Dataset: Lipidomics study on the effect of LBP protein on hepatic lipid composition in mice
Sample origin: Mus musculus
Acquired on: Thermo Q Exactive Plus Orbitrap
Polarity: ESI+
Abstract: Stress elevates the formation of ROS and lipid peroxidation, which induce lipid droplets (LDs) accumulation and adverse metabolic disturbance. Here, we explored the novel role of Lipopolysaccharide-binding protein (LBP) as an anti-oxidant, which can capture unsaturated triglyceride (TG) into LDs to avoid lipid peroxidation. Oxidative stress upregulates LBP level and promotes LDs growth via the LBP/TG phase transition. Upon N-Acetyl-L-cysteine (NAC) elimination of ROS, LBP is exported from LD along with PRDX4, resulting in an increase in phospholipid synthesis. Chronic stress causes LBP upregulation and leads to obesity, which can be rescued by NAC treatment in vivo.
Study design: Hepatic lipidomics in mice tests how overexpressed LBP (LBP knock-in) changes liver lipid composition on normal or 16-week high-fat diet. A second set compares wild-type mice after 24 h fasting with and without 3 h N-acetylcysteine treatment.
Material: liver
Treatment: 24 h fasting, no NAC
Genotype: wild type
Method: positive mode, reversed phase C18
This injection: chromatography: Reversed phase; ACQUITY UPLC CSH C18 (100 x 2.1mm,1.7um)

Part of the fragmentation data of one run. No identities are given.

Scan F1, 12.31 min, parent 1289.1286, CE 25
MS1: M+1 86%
strong (>30%): 668.594
medium (5-30%): 642.579 669.598
weak (<5%): 167.140 643.530

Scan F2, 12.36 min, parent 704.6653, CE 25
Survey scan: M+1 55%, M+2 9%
strong (>30%): 184.073 301.217 422.331
medium (5-30%): 83.050 101.012 114.132 185.076 264.266 278.087 404.322 405.298 407.315 419.314 481.944 587.500 601.515 628.600

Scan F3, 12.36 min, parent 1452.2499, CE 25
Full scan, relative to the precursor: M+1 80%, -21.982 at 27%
strong (>30%): 806.646
weak (<5%): 832.662

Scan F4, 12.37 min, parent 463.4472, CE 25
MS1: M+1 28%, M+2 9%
strong (>30%): 463.447
weak (<5%): 115.857 115.867 407.383

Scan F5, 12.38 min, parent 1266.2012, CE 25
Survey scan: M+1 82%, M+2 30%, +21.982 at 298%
strong (>30%): 262.252 264.268 602.587 628.602 643.586 644.590
medium (5-30%): 250.253 280.262 282.277 584.570 610.591 642.579 645.592
weak (<5%): 81.070 101.956 252.268 264.300 301.211 301.248 318.796 396.761 598.585 604.839 646.592 668.593 669.590 670.590 983.791

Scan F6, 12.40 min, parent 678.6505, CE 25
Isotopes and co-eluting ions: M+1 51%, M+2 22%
strong (>30%): 85.101 149.096 262.256 301.226
medium (5-30%): 110.952 118.110 209.209 228.147 318.120 506.525 598.783

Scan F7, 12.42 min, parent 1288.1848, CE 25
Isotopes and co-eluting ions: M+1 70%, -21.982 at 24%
strong (>30%): 642.578 668.594
weak (<5%): 167.140 643.578 669.589

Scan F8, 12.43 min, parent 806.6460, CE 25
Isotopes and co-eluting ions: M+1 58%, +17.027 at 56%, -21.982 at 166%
strong (>30%): 184.073 806.647
weak (<5%): 86.097 125.000

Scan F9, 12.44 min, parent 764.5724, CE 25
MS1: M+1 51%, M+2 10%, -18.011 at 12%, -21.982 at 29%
strong (>30%): 102.128 623.502
medium (5-30%): 640.600
weak (<5%): 79.055 81.070 83.086 85.101 91.054 93.070 95.086 97.101 107.085 109.101 117.070 119.086 123.117 131.085 133.101 145.101 184.073 239.236 301.215 313.272 354.279

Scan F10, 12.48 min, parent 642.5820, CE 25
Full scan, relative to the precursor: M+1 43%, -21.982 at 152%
strong (>30%): 578.586 642.582
medium (5-30%): 90.037 264.268 266.283 312.271 348.292 384.328 560.576 624.574
weak (<5%): 81.070 83.086 95.086 97.101 109.101 137.132 255.267 270.276 282.279 284.293 301.229 312.231 312.329 330.280 336.324 558.555 606.563 624.462

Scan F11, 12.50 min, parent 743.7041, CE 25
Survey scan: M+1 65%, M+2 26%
strong (>30%): 102.128
weak (<5%): 301.219 578.585 602.520

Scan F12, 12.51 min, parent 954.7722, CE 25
strong (>30%): 81.070 88.112 95.086 104.107 173.098 184.072 290.005 291.193 599.500 629.471 805.514 823.660 886.633 908.615
medium (5-30%): 76.025 107.060 248.944

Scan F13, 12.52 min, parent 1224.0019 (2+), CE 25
strong (>30%): 640.599 764.591 765.594 823.664 824.667
medium (5-30%): 86.097 146.981 641.603 766.598 825.670
weak (<5%): 84.951 84.958 85.063 91.515 91.522 91.626 198.088 205.905 600.608 642.605 1624.341 1625.341 1626.341

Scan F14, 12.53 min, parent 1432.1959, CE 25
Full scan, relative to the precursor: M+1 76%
strong (>30%): 640.599 764.591 823.664
medium (5-30%): 86.097 146.981 184.073
weak (<5%): 77.912 84.952 84.957 103.849 144.926 156.898 228.189 679.404 765.590 823.400 823.487 823.815 823.845 860.328

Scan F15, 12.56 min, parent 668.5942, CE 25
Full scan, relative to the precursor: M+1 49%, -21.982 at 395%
strong (>30%): 668.590
weak (<5%): 167.140 167.157 311.294 384.382 395.312 528.667 604.596 606.608

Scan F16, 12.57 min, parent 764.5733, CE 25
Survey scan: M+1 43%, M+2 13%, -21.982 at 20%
strong (>30%): 102.128 623.502 640.599
weak (<5%): 79.055 81.070 83.086 85.102 91.054 93.070 95.086 105.070 107.086 109.101 117.070 119.085 131.085 143.085 146.981 147.116 184.073 239.236 301.218 313.273 385.273 600.604 640.476 640.725

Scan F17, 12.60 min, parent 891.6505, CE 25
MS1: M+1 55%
strong (>30%): 640.599 764.591 823.665
medium (5-30%): 86.097 146.981
weak (<5%): 84.951 84.958 88.112 160.143 184.072 191.138 205.907 275.200 301.222 578.521 600.606 618.617 641.605 824.664

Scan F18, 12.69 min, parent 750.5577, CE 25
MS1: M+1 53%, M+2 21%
strong (>30%): 88.112
weak (<5%): 102.128 165.091 453.355 575.498

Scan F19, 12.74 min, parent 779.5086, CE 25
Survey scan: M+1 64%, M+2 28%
strong (>30%): 779.508
weak (<5%): 184.073 194.867 194.889 301.232

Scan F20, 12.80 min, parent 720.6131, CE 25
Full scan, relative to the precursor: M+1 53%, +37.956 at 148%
strong (>30%): 184.073
medium (5-30%): 81.070 110.955 252.785 301.236 389.303 395.324 545.599 603.521

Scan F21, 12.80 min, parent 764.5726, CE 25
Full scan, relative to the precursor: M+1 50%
strong (>30%): 102.128 623.503
weak (<5%): 79.055 81.070 83.086 85.102 88.112 91.054 93.070 95.086 105.070 109.101 117.070 131.085 184.073 239.236 301.219 313.272 354.277

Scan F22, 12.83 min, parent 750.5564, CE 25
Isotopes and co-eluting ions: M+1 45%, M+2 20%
strong (>30%): 88.112 709.379
medium (5-30%): 750.558
weak (<5%): 102.128 131.027 184.074 228.162 228.184 630.577 682.609 709.522

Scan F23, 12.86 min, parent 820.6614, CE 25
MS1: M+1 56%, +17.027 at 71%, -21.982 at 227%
strong (>30%): 820.661
weak (<5%): 184.073 205.155 205.180

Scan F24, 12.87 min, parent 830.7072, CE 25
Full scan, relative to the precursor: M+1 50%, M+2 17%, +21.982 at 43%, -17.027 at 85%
strong (>30%): 184.073 650.643 668.654
medium (5-30%): 264.268 282.278 300.289 318.299 368.388 632.633
weak (<5%): 81.070 83.086 86.097 95.086 109.101 164.008 185.076 186.077 252.267 265.252 614.619 647.493 689.586 787.563

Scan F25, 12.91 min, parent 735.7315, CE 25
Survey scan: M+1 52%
strong (>30%): 102.128 184.073
medium (5-30%): 185.076 594.589
weak (<5%): 85.102 86.097 262.253 301.223 616.606

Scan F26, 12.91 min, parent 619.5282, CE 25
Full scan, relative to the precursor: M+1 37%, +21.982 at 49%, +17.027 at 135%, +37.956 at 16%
strong (>30%): 619.524
medium (5-30%): 264.268 265.271
weak (<5%): 81.070 83.086 85.102 95.086 97.101 121.101 154.874 154.890 250.252 251.256 252.268 253.271 262.252 263.256 281.266 282.278 283.281 354.373 355.375 589.613 601.610

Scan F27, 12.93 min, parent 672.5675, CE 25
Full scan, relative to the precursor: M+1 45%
strong (>30%): 672.562
medium (5-30%): 89.060 116.053 133.086 139.873 177.112 287.136 301.235 335.223 349.012 459.985 654.635

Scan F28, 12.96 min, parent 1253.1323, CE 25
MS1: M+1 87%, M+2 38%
strong (>30%): 656.594
weak (<5%): 164.140 619.525

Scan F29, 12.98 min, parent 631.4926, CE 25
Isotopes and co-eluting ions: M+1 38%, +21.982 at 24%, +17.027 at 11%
strong (>30%): 333.168
medium (5-30%): 193.013 374.195 393.226
weak (<5%): 81.070 83.086 85.102 95.086 97.101 109.102 121.101 135.117 141.163 197.081 203.179 264.268 265.275 269.224 287.235 301.222 351.179 613.612

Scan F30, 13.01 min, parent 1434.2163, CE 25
strong (>30%): 654.615 778.607 837.680
medium (5-30%): 86.097 146.981
weak (<5%): 93.072 93.079 184.072 301.235 614.623 632.633

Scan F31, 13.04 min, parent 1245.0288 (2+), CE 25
strong (>30%): 654.615 778.607 779.610 837.679 838.683
medium (5-30%): 86.097 146.981 655.618 839.685 1653.378
weak (<5%): 86.509 86.515 86.620 93.072 93.079 93.184 198.088 656.622 780.613 1652.374 1654.379

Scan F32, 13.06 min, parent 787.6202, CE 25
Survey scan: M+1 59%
strong (>30%): 184.073
medium (5-30%): 197.080
weak (<5%): 81.070 86.097 95.086 109.101 121.101 123.117 125.000 135.116 149.132 163.148 183.065 185.076 225.112 755.589

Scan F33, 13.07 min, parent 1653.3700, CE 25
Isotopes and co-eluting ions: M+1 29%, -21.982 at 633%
strong (>30%): 654.614 655.618 778.607 779.610 837.680 838.683
medium (5-30%): 86.097 146.981 198.088 656.622 780.614 839.686 1653.370
weak (<5%): 86.509 86.515 86.620 87.100 93.072 93.079 93.184 93.191 184.073 209.408 614.621 632.632 633.637

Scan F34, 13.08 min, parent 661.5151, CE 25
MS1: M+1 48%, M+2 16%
strong (>30%): 81.070 197.080 198.084 301.213 301.254 339.287 340.291 661.506
medium (5-30%): 82.910 137.044 146.100 172.056 176.152 366.921

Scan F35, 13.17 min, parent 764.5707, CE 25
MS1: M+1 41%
strong (>30%): 102.128 623.502
weak (<5%): 79.055 81.070 85.102 88.112 91.055 93.070 95.086 105.070 109.101 119.085 131.085 184.073 239.238 313.273 354.280 575.501

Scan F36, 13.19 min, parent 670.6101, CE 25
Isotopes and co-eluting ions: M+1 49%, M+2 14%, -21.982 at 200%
strong (>30%): 670.609
weak (<5%): 670.340 670.823 670.877

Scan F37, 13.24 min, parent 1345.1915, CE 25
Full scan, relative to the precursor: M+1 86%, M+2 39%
strong (>30%): 670.610
medium (5-30%): 697.573
weak (<5%): 301.219 671.612 1345.178

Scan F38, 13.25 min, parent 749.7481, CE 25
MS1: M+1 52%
strong (>30%): 102.128
medium (5-30%): 264.268
weak (<5%): 301.236 630.614

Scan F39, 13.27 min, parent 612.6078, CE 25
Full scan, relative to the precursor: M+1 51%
strong (>30%): 264.268
medium (5-30%): 612.607

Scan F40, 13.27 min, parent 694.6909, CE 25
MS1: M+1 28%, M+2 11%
strong (>30%): 264.268 265.271 631.621
medium (5-30%): 252.268 253.272 266.275 282.279 283.282 301.214 421.333 575.501 613.612 614.611 632.624 659.584
weak (<5%): 81.070 83.086 95.086 102.128 265.305 284.286 337.272 338.276 339.275 396.354 397.328 601.611 602.612

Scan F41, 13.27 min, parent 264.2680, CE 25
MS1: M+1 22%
strong (>30%): 264.268
weak (<5%): 82.065

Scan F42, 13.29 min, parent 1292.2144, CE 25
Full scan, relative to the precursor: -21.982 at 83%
strong (>30%): 644.593 670.609

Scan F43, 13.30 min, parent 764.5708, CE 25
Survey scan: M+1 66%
strong (>30%): 102.128 623.502
medium (5-30%): 282.278 385.273
weak (<5%): 79.055 81.070 83.086 85.101 91.054 93.070 95.086 97.101 105.070 107.086 109.102 117.070 119.086 121.101 131.086 133.101 145.101 184.073 239.238 313.272 354.279 644.596

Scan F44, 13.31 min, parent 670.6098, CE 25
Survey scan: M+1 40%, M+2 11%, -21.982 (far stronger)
strong (>30%): 670.609
weak (<5%): 167.644

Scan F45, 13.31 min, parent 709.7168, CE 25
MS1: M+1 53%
strong (>30%): 88.112
medium (5-30%): 264.268
weak (<5%): 301.229 604.601

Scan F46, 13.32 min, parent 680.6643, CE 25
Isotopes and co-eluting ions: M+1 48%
strong (>30%): 264.268 495.263 551.327 607.389 662.642 663.453
medium (5-30%): 85.993 252.268 282.279 301.203 301.237 322.893 338.415 439.203 604.598 641.378

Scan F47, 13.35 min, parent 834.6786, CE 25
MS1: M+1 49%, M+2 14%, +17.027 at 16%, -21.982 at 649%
strong (>30%): 834.677
medium (5-30%): 184.073
weak (<5%): 86.097

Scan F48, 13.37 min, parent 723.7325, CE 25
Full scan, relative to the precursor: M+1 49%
strong (>30%): 102.128
medium (5-30%): 264.268
weak (<5%): 604.598

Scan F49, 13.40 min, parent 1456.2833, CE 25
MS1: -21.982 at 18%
strong (>30%): 834.677 835.680
weak (<5%): 208.910 301.232

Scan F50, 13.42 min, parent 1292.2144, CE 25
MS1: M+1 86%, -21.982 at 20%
strong (>30%): 644.593 670.609

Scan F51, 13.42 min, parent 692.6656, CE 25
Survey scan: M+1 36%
strong (>30%): 262.252 264.268 630.617
medium (5-30%): 250.253 252.268 280.262 282.279 612.608
weak (<5%): 81.071 83.086 95.086 97.101 109.101 121.101 135.117 301.209 301.242 337.273 341.306 368.392 395.351 600.604 628.598 657.579
